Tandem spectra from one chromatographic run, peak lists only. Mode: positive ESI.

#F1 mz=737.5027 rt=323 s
184.072 / 3.3, 320.072 / 3.9, 340.688 / 3.3, 354.091 / 4.6, 379.192 / 3.3, 398.913 / 3.4, 493.195 / 3.6, 609.722 / 3.9, 695.950 / 3.9, 737.503 / 100.0

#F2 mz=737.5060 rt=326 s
140.055 / 1.2, 184.075 / 1.6, 229.110 / 1.6, 244.103 / 1.4, 390.171 / 1.1, 528.570 / 1.2, 559.426 / 1.4, 593.841 / 1.2, 614.955 / 1.1, 737.503 / 100.0

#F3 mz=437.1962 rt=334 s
99.983 / 7.1, 214.054 / 6.9, 216.062 / 8.3, 268.260 / 6.4, 299.258 / 100.0, 353.747 / 7.4, 379.230 / 10.2, 422.257 / 19.8, 435.193 / 8.2, 437.197 / 38.1

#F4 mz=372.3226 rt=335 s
85.028 / 100.0, 106.051 / 27.1, 122.103 / 26.3, 144.104 / 28.8, 157.107 / 28.8, 221.037 / 25.4, 238.084 / 25.4, 354.687 / 43.2, 355.941 / 26.3, 370.306 / 63.5

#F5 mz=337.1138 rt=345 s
95.084 / 70.3, 112.023 / 97.4, 117.994 / 59.5, 149.096 / 75.7, 159.123 / 100.0, 210.920 / 70.3, 293.902 / 62.2, 296.114 / 62.2, 331.215 / 97.4, 335.185 / 59.5

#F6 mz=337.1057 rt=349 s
120.990 / 7.2, 176.876 / 7.0, 188.092 / 5.8, 193.126 / 5.6, 223.134 / 6.6, 277.179 / 5.6, 293.302 / 5.3, 320.231 / 5.6, 331.219 / 5.8, 337.105 / 100.0

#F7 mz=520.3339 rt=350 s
104.107 / 39.2, 184.073 / 100.0, 185.076 / 4.2, 258.112 / 4.2, 502.331 / 8.8

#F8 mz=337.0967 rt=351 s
79.056 / 72.5, 86.095 / 77.5, 124.088 / 60.0, 221.149 / 72.5, 236.961 / 62.5, 276.106 / 77.5, 280.902 / 62.5, 324.986 / 95.0, 335.171 / 92.5, 335.209 / 100.0

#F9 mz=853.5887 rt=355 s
100.037 / 4.6, 117.088 / 5.0, 270.873 / 4.9, 271.077 / 4.6, 335.963 / 5.5, 473.059 / 5.2, 495.212 / 5.2, 525.976 / 4.9, 848.950 / 5.0, 853.587 / 100.0

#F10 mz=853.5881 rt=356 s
143.012 / 3.2, 184.075 / 4.1, 292.221 / 3.3, 313.208 / 3.1, 327.182 / 3.5, 335.123 / 3.1, 556.225 / 3.3, 629.050 / 3.4, 684.520 / 3.6, 853.591 / 100.0

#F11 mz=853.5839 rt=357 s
177.128 / 5.0, 184.074 / 12.9, 308.086 / 5.5, 322.888 / 5.9, 352.067 / 5.5, 421.235 / 9.5, 473.277 / 5.3, 522.286 / 5.5, 551.204 / 6.0, 853.587 / 100.0

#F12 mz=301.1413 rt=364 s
84.081 / 8.4, 133.099 / 7.2, 136.120 / 10.3, 151.077 / 7.5, 155.011 / 7.2, 254.933 / 7.8, 278.134 / 8.1, 289.133 / 7.8, 299.180 / 6.7, 301.143 / 100.0

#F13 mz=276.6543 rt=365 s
149.023 / 100.0, 169.054 / 7.3, 180.954 / 5.2, 206.988 / 9.1, 213.955 / 7.6, 214.940 / 5.7, 221.126 / 15.1, 222.987 / 6.8, 231.930 / 5.2, 254.144 / 5.5

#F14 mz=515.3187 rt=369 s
104.107 / 38.1, 118.918 / 4.7, 146.980 / 17.2, 198.969 / 5.5, 221.055 / 5.0, 313.281 / 6.9, 459.197 / 7.9, 459.247 / 48.4, 513.815 / 14.0, 515.321 / 100.0

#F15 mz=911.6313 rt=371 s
77.966 / 10.6, 300.259 / 7.9, 327.672 / 8.8, 454.230 / 8.8, 597.797 / 9.1, 721.864 / 10.0, 885.955 / 10.6, 908.651 / 8.2, 909.466 / 9.1, 911.641 / 100.0

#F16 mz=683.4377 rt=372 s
262.289 / 9.4, 380.070 / 7.3, 454.079 / 6.6, 468.939 / 9.2, 597.341 / 6.8, 615.079 / 7.5, 626.996 / 6.8, 671.924 / 7.9, 673.180 / 7.3, 683.437 / 100.0

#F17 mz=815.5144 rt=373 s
104.105 / 10.7, 133.083 / 9.3, 184.074 / 60.5, 212.202 / 8.2, 246.997 / 10.7, 274.217 / 10.1, 459.256 / 8.7, 637.594 / 8.5, 813.676 / 13.2, 815.518 / 100.0

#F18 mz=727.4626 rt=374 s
183.105 / 5.5, 206.837 / 5.2, 249.173 / 5.4, 296.242 / 5.7, 305.138 / 6.0, 358.866 / 5.7, 371.248 / 6.2, 641.125 / 5.7, 641.340 / 8.7, 727.462 / 100.0

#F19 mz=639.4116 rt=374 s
105.070 / 2.9, 139.073 / 2.6, 331.217 / 2.6, 375.190 / 3.5, 445.376 / 2.7, 470.370 / 2.9, 534.000 / 2.4, 542.763 / 2.4, 553.298 / 3.0, 639.410 / 100.0

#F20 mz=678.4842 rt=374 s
150.902 / 34.1, 247.207 / 31.0, 253.173 / 34.9, 319.260 / 23.0, 419.199 / 23.0, 478.035 / 25.4, 531.311 / 29.4, 612.814 / 26.2, 616.321 / 23.8, 678.475 / 100.0

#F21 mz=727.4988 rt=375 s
133.068 / 58.6, 171.067 / 51.7, 215.087 / 48.3, 228.080 / 53.5, 323.188 / 62.1, 337.104 / 100.0, 340.302 / 46.6, 369.368 / 51.7, 534.864 / 56.9, 558.536 / 74.1

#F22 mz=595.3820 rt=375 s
167.042 / 2.5, 287.028 / 1.8, 303.200 / 2.2, 313.149 / 5.0, 331.046 / 1.9, 373.223 / 3.0, 509.274 / 4.5, 510.305 / 2.2, 521.240 / 2.4, 595.385 / 100.0

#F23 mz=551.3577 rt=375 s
167.980 / 3.1, 282.001 / 3.1, 303.184 / 7.1, 322.212 / 3.6, 344.223 / 3.4, 402.179 / 3.5, 465.249 / 3.6, 468.676 / 3.6, 527.307 / 3.1, 551.359 / 100.0

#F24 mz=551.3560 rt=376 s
135.106 / 1.3, 155.016 / 1.3, 173.148 / 1.3, 174.940 / 1.2, 193.070 / 1.5, 277.095 / 1.5, 465.247 / 5.2, 548.380 / 2.2, 549.300 / 2.1, 551.358 / 100.0

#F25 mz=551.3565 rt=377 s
98.104 / 1.9, 136.922 / 2.1, 183.100 / 2.2, 218.071 / 2.5, 311.007 / 2.5, 456.189 / 2.8, 466.248 / 2.3, 499.279 / 2.1, 521.516 / 2.1, 551.355 / 100.0

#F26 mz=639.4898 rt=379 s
321.209 / 14.6, 339.221 / 80.5, 340.227 / 13.8, 357.233 / 100.0, 358.235 / 15.4, 359.233 / 8.5, 375.244 / 41.9, 639.491 / 85.4

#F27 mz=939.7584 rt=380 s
321.215 / 6.8, 339.222 / 31.7, 345.237 / 6.8, 357.232 / 36.0, 358.236 / 13.8, 375.243 / 22.0, 376.258 / 4.7, 639.489 / 100.0, 640.495 / 42.4, 641.499 / 11.1

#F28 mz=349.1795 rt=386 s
102.053 / 6.5, 117.068 / 6.5, 125.991 / 8.4, 147.048 / 6.7, 149.105 / 7.0, 180.144 / 7.4, 195.069 / 6.0, 228.887 / 7.9, 333.330 / 7.7, 349.181 / 100.0

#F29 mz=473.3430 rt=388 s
117.088 / 7.8, 294.147 / 9.2, 364.270 / 6.8, 365.288 / 6.1, 403.672 / 6.1, 409.256 / 6.1, 423.827 / 6.6, 431.268 / 9.7, 461.790 / 6.4, 473.348 / 100.0

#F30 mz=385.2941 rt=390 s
85.028 / 9.9, 107.087 / 8.1, 109.103 / 7.8, 119.088 / 8.8, 175.148 / 8.3, 208.972 / 9.9, 357.692 / 7.5, 366.313 / 10.7, 368.053 / 7.8, 385.294 / 100.0

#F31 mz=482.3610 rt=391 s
104.106 / 60.2, 125.000 / 14.9, 184.073 / 23.3, 339.290 / 17.3, 341.305 / 45.8, 342.307 / 11.3, 473.764 / 9.8, 480.289 / 10.6, 480.343 / 48.2, 482.367 / 100.0

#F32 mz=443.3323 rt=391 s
133.105 / 11.5, 164.124 / 7.4, 165.092 / 9.5, 205.203 / 6.8, 215.264 / 7.0, 424.374 / 11.1, 425.751 / 7.4, 441.283 / 7.2, 441.327 / 16.2, 443.333 / 100.0

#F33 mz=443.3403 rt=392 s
173.020 / 5.5, 207.180 / 4.7, 221.194 / 5.2, 262.880 / 5.5, 264.888 / 5.0, 269.105 / 5.2, 423.386 / 7.4, 441.319 / 5.8, 441.372 / 11.6, 443.338 / 100.0

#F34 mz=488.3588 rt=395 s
176.040 / 14.2, 188.111 / 17.4, 192.004 / 16.8, 319.322 / 19.5, 367.191 / 31.6, 371.244 / 15.8, 460.074 / 17.4, 465.786 / 14.7, 486.304 / 19.5, 488.360 / 100.0

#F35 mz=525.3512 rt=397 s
104.102 / 8.7, 231.179 / 8.0, 339.287 / 9.4, 341.310 / 35.2, 421.266 / 11.1, 522.357 / 9.8, 522.604 / 17.4, 523.361 / 15.8, 523.615 / 14.0, 525.354 / 100.0

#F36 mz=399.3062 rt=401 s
85.099 / 3.4, 105.061 / 3.1, 117.081 / 3.7, 145.053 / 3.2, 156.988 / 4.0, 341.264 / 3.2, 344.064 / 3.5, 353.109 / 4.1, 368.997 / 5.9, 399.310 / 100.0

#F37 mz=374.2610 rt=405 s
82.940 / 9.9, 95.083 / 16.6, 147.112 / 8.4, 206.137 / 9.0, 263.235 / 12.2, 303.208 / 8.4, 304.236 / 7.6, 318.761 / 11.6, 337.205 / 13.4, 374.263 / 100.0

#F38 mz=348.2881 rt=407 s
84.955 / 6.0, 184.074 / 7.7, 227.204 / 8.4, 246.156 / 7.4, 270.314 / 6.7, 291.163 / 9.9, 303.188 / 12.2, 305.219 / 6.7, 333.328 / 6.5, 348.289 / 100.0

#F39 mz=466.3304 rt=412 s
155.010 / 11.2, 294.318 / 30.3, 295.320 / 14.7, 312.328 / 9.5, 313.336 / 8.8, 423.291 / 7.8, 448.328 / 15.6, 449.326 / 10.7, 464.320 / 10.7, 466.335 / 100.0

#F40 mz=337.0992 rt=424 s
115.077 / 2.9, 121.104 / 2.0, 277.108 / 2.8, 291.217 / 2.1, 297.213 / 2.8, 314.038 / 3.1, 329.950 / 2.9, 331.225 / 2.1, 333.122 / 2.2, 337.104 / 100.0

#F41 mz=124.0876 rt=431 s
107.058 / 6.1, 124.087 / 100.0

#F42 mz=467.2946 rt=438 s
95.084 / 13.3, 155.012 / 21.4, 234.162 / 18.6, 294.317 / 100.0, 295.323 / 29.4, 312.329 / 35.9, 392.300 / 16.5, 426.305 / 16.5, 448.316 / 32.3, 464.316 / 14.9

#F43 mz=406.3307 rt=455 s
184.073 / 19.6, 201.161 / 5.2, 221.918 / 5.4, 256.313 / 5.6, 321.214 / 4.9, 337.112 / 5.0, 339.227 / 7.9, 360.326 / 14.2, 361.331 / 6.3, 406.331 / 100.0

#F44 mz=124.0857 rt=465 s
116.969 / 5.2, 116.998 / 7.0, 124.087 / 100.0

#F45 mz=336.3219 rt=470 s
85.098 / 58.8, 95.088 / 58.8, 116.987 / 61.8, 133.097 / 73.5, 139.086 / 79.4, 186.882 / 61.8, 222.116 / 67.6, 292.158 / 91.1, 307.033 / 100.0, 312.271 / 70.6

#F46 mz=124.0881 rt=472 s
97.076 / 10.8, 115.962 / 5.9, 116.971 / 3.4, 124.087 / 100.0

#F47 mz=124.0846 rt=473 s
83.058 / 3.0, 84.042 / 4.4, 94.855 / 4.4, 115.965 / 5.8, 124.086 / 100.0

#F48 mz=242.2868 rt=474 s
90.978 / 7.2, 99.110 / 10.7, 183.178 / 5.9, 184.892 / 9.8, 186.086 / 9.8, 201.148 / 8.8, 213.866 / 11.4, 242.285 / 100.0

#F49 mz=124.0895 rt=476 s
99.949 / 2.4, 115.944 / 3.1, 116.975 / 5.1, 124.086 / 100.0

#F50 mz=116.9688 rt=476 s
92.951 / 100.0, 94.949 / 61.8, 104.942 / 56.3, 110.957 / 47.3, 116.972 / 94.5

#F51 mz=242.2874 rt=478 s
85.104 / 9.7, 107.973 / 11.0, 121.110 / 10.7, 133.975 / 8.8, 150.116 / 6.2, 170.093 / 6.8, 184.888 / 7.8, 242.286 / 100.0

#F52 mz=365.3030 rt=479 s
138.059 / 10.4, 168.039 / 7.8, 184.076 / 5.6, 250.075 / 4.5, 293.136 / 7.3, 323.134 / 6.7, 324.299 / 8.1, 365.307 / 100.0

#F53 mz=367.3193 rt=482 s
80.946 / 3.0, 97.104 / 2.9, 158.997 / 3.3, 173.921 / 3.1, 184.890 / 4.6, 219.026 / 3.9, 229.179 / 3.0, 337.113 / 3.1, 365.138 / 28.1, 367.317 / 100.0

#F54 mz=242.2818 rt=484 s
87.009 / 41.5, 184.885 / 100.0, 239.902 / 48.8

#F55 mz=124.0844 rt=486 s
83.064 / 4.6, 84.044 / 2.1, 86.867 / 7.5, 116.980 / 4.1, 124.087 / 100.0

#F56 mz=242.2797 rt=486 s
109.061 / 36.0, 130.972 / 56.0, 162.069 / 44.0, 184.886 / 100.0, 191.988 / 52.0

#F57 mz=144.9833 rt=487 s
117.976 / 11.5, 121.965 / 100.0, 122.048 / 5.1, 131.958 / 13.6, 144.983 / 11.3

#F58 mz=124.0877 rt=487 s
83.054 / 2.4, 115.965 / 3.9, 116.962 / 4.3, 124.087 / 100.0

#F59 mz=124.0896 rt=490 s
116.974 / 5.9, 124.086 / 100.0

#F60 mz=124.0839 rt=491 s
81.070 / 5.8, 83.060 / 3.5, 116.971 / 9.1, 124.087 / 100.0

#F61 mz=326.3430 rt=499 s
97.098 / 5.6, 111.113 / 5.6, 192.864 / 4.6, 225.761 / 6.9, 258.880 / 7.1, 261.897 / 6.9, 279.911 / 12.5, 284.292 / 23.8, 285.286 / 5.9, 326.345 / 100.0

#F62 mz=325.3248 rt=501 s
90.976 / 5.2, 284.253 / 11.2, 284.296 / 100.0, 285.297 / 17.7

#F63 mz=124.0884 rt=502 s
84.049 / 1.2, 101.946 / 0.8, 124.086 / 100.0

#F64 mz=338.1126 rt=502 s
111.116 / 13.6, 184.918 / 12.7, 204.890 / 10.6, 214.874 / 13.6, 223.145 / 11.0, 231.063 / 10.2, 261.154 / 9.7, 295.154 / 11.9, 322.311 / 10.6, 338.111 / 100.0

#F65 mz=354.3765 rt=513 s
172.173 / 100.0, 187.148 / 54.3, 200.972 / 60.9, 236.105 / 69.6, 242.867 / 73.9, 261.218 / 73.9, 263.875 / 87.0, 284.311 / 69.6, 301.178 / 65.2, 352.190 / 54.3

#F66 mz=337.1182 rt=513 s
86.061 / 97.0, 111.079 / 51.5, 113.124 / 78.8, 181.938 / 57.6, 245.226 / 100.0, 254.137 / 57.6, 317.295 / 48.5, 321.325 / 81.8, 330.909 / 66.7, 334.911 / 51.5

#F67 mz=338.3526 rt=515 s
80.947 / 48.5, 83.086 / 54.5, 84.083 / 78.8, 153.124 / 60.6, 184.864 / 48.5, 255.870 / 81.8, 300.817 / 63.6, 312.930 / 100.0, 321.320 / 81.8, 336.192 / 60.6

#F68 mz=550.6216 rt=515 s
117.089 / 1.8, 253.133 / 1.5, 282.280 / 1.4, 298.346 / 8.0, 299.354 / 1.8, 349.189 / 1.4, 384.747 / 1.6, 442.665 / 1.4, 494.807 / 1.4, 550.629 / 100.0

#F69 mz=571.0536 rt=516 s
117.091 / 11.2, 184.862 / 14.4, 252.170 / 11.2, 254.980 / 10.5, 283.078 / 11.6, 284.296 / 15.5, 298.260 / 12.3, 428.320 / 10.5, 568.568 / 12.3, 571.057 / 100.0

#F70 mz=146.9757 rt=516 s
80.946 / 7.5, 104.043 / 7.1, 123.941 / 9.3, 123.964 / 100.0, 130.067 / 4.9, 133.951 / 10.9

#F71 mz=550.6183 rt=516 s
87.047 / 14.8, 174.030 / 13.5, 190.904 / 15.2, 212.040 / 11.5, 230.109 / 14.3, 298.347 / 100.0, 299.346 / 23.8, 384.741 / 23.8, 486.865 / 11.9, 548.543 / 11.9

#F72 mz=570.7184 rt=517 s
80.946 / 11.6, 133.973 / 12.0, 197.126 / 12.0, 242.964 / 19.8, 284.815 / 13.9, 300.344 / 12.0, 389.357 / 15.1, 400.747 / 18.2, 568.562 / 14.7, 570.715 / 100.0

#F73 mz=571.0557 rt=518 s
99.083 / 8.9, 119.086 / 10.9, 186.127 / 8.9, 200.961 / 8.6, 222.967 / 8.6, 231.097 / 8.9, 244.117 / 8.9, 400.980 / 10.9, 568.556 / 8.6, 571.049 / 100.0

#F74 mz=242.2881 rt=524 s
85.101 / 100.0, 115.963 / 55.6, 168.182 / 40.8, 198.167 / 37.0, 202.868 / 44.5, 221.008 / 29.6, 223.967 / 50.0, 231.902 / 48.2

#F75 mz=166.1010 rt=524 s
124.086 / 79.3, 125.079 / 13.9, 148.089 / 7.1, 149.065 / 5.1, 166.098 / 100.0

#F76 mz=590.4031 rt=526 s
175.136 / 9.9, 184.888 / 16.6, 261.901 / 9.3, 280.230 / 8.7, 286.867 / 9.9, 352.797 / 14.2, 464.228 / 11.9, 587.550 / 100.0, 588.562 / 56.7, 590.396 / 82.6

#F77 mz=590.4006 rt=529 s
117.090 / 4.5, 186.122 / 6.0, 215.147 / 4.5, 576.569 / 5.3, 587.492 / 13.0, 587.552 / 100.0, 588.555 / 41.0, 590.401 / 79.4

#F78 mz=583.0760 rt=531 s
81.029 / 80.0, 98.034 / 56.7, 184.890 / 71.7, 247.835 / 55.0, 282.275 / 63.4, 299.140 / 63.4, 346.784 / 100.0, 579.662 / 70.0, 581.440 / 63.4, 581.463 / 80.0

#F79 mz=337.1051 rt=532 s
105.000 / 4.6, 158.964 / 3.6, 169.038 / 4.2, 226.952 / 4.0, 239.238 / 3.7, 242.117 / 5.8, 290.890 / 4.0, 317.292 / 5.1, 335.226 / 4.5, 337.102 / 100.0

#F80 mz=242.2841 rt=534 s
85.100 / 86.6, 86.103 / 100.0, 174.081 / 66.7, 178.963 / 66.7, 184.889 / 56.7, 197.096 / 80.0

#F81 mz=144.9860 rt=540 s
121.966 / 100.0, 123.962 / 14.1, 131.963 / 19.1, 144.982 / 33.4

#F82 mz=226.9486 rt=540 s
90.975 / 100.0, 117.982 / 8.0, 135.989 / 8.4, 139.985 / 7.4, 158.965 / 16.1, 161.951 / 11.0, 179.979 / 13.7, 184.983 / 17.1, 186.983 / 11.4, 211.125 / 6.7

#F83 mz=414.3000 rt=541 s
76.038 / 13.8, 80.947 / 27.6, 107.967 / 12.6, 147.119 / 14.3, 149.135 / 14.0, 158.081 / 20.2, 215.180 / 15.4, 339.274 / 20.2, 340.283 / 10.8, 414.295 / 100.0

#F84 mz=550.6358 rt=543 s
212.054 / 1.3, 216.926 / 1.4, 296.328 / 1.8, 298.349 / 10.9, 464.679 / 1.7, 478.888 / 1.6, 516.653 / 1.4, 548.440 / 1.3, 548.528 / 1.3, 550.629 / 100.0

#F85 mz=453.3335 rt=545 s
90.975 / 11.3, 184.885 / 8.0, 186.978 / 6.4, 187.036 / 48.1, 205.039 / 7.3, 205.083 / 9.1, 284.818 / 10.6, 318.992 / 7.1, 450.763 / 6.9, 453.332 / 100.0

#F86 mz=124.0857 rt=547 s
83.061 / 3.5, 84.052 / 1.3, 85.078 / 1.1, 116.973 / 0.7, 124.087 / 100.0

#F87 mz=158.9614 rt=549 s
90.976 / 100.0, 117.959 / 14.0, 135.971 / 6.3

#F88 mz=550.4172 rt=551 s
117.071 / 28.2, 158.966 / 29.1, 183.119 / 28.6, 223.148 / 33.0, 226.951 / 25.2, 265.192 / 24.8, 298.348 / 100.0, 299.348 / 25.7, 458.352 / 35.0, 550.416 / 71.9

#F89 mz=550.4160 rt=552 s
109.101 / 20.8, 185.130 / 13.1, 216.926 / 37.3, 253.192 / 14.4, 298.348 / 100.0, 353.182 / 13.6, 415.970 / 12.7, 423.829 / 14.0, 493.972 / 13.6, 548.508 / 19.1

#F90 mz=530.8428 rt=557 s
80.949 / 9.8, 144.091 / 9.5, 189.168 / 8.6, 190.905 / 21.3, 195.954 / 8.6, 226.953 / 100.0, 262.251 / 9.5, 294.941 / 17.8, 300.900 / 8.6, 362.933 / 10.2

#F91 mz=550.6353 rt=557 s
132.991 / 1.1, 216.921 / 1.3, 298.347 / 7.8, 299.347 / 2.5, 313.202 / 1.0, 386.090 / 1.0, 406.213 / 1.1, 431.768 / 1.2, 547.436 / 1.5, 550.627 / 100.0

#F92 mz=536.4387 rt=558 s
145.101 / 20.1, 203.185 / 12.6, 226.955 / 13.0, 267.214 / 14.2, 282.280 / 16.5, 299.304 / 13.0, 352.804 / 14.2, 444.376 / 88.8, 445.385 / 13.8, 536.438 / 100.0

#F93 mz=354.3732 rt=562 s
90.955 / 10.1, 123.038 / 12.9, 184.883 / 7.7, 216.920 / 17.5, 226.955 / 9.5, 284.814 / 14.4, 284.993 / 9.2, 286.985 / 7.7, 338.317 / 10.1, 354.372 / 100.0

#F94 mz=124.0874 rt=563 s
82.073 / 1.0, 83.055 / 2.4, 107.066 / 1.5, 124.086 / 100.0

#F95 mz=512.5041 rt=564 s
95.084 / 10.9, 228.234 / 18.5, 252.878 / 15.2, 256.263 / 11.4, 266.285 / 14.7, 284.299 / 26.3, 285.300 / 21.5, 494.500 / 100.0, 495.492 / 12.4, 510.451 / 10.6

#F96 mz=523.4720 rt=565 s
117.958 / 30.0, 158.966 / 31.8, 190.903 / 57.2, 195.935 / 30.9, 226.949 / 80.9, 259.900 / 28.2, 270.315 / 52.7, 316.986 / 32.7, 481.316 / 30.0, 523.471 / 100.0

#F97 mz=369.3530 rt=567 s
83.084 / 15.0, 93.071 / 15.3, 97.094 / 11.8, 119.083 / 12.4, 147.117 / 13.2, 215.177 / 15.9, 217.200 / 10.9, 229.192 / 12.1, 245.233 / 10.9, 369.357 / 100.0

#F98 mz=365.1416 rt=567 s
90.975 / 48.2, 107.086 / 38.5, 158.957 / 27.7, 175.148 / 21.7, 200.977 / 32.5, 226.951 / 100.0, 243.098 / 30.1, 294.903 / 53.0, 349.199 / 25.3, 363.152 / 49.4

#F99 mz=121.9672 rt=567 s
95.061 / 14.6, 98.932 / 12.6, 121.966 / 100.0

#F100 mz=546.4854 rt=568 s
245.062 / 24.6, 298.350 / 54.4, 299.345 / 25.4, 417.219 / 28.1, 440.063 / 31.6, 483.339 / 21.1, 489.311 / 23.7, 494.013 / 24.6, 497.948 / 30.7, 546.477 / 100.0

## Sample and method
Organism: Homo sapiens
MS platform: impact
Preparation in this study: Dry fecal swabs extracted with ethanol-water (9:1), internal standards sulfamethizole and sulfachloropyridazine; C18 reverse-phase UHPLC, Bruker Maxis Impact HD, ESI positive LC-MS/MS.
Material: feces
Extract: ethanol-water (9:1)
Method: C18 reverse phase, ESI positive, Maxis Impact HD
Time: day 24
Clinical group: healthy
Title: Malawi Legume Study
MassIVE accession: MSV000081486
